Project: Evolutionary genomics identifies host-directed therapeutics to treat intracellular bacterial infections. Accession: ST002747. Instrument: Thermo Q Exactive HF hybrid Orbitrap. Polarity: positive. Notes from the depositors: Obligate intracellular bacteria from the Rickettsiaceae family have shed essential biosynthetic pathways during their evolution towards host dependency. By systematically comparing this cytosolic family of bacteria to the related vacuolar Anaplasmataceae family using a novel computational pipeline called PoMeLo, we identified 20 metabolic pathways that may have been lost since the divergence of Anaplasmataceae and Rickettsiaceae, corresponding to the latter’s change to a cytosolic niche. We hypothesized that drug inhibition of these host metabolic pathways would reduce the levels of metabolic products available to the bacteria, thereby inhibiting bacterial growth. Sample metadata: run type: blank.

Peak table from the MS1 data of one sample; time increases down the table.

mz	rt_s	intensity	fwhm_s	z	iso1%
885.7869	702	1.3e5	6	1	77
950.9092	702	8.3e4	7	1	75
880.8318	702	4.3e5	6	1	54
354.1602	702	1.8e5	52	-	-
991.9451	702	8.7e4	5	-	-
976.9258	703	1.1e5	6	1	67
335.8803	703	8.7e4	61	-	-
695.4989	703	8.3e4	50	-	-
553.5053	703	8.2e4	51	-	-
610.1839	703	6.6e4	7	-	-
912.8064	703	1.4e5	6	1	43
990.9411	704	1.3e5	6	-	-
368.2643	705	7.1e4	21	-	-
554.4622	705	6.5e4	24	-	-
443.3589	705	1.8e5	57	-	-
442.3006	705	8.7e4	39	-	-
569.4327	706	1.0e5	6	-	-
476.4180	706	7.4e4	10	-	-
759.2225	706	7.4e4	48	-	-
350.2069	706	6.9e4	14	-	-
393.8392	708	6.7e4	10	-	-
317.2409	708	7.7e4	54	-	-
372.3192	708	6.8e4	9	-	-
375.0280	709	8.1e4	36	-	-
586.4523	709	8.4e4	14	-	-
895.8510	709	6.9e4	7	-	-
673.5292	709	6.8e4	28	-	-
429.3186	710	1.1e5	61	-	-
433.2989	710	7.5e4	15	-	-
894.8470	711	1.2e5	9	-	-
279.2793	711	6.5e4	46	-	-
498.3999	712	6.8e4	28	-	-
402.0470	712	8.1e4	28	-	-
500.3220	713	7.0e4	19	-	-
782.5720	713	6.6e4	7	-	-
369.1307	714	6.8e4	15	-	-
398.1864	714	1.9e5	53	-	-
623.6197	714	2.4e5	62	-	-
332.3308	714	6.5e4	20	-	-
629.5028	715	8.8e4	42	-	-
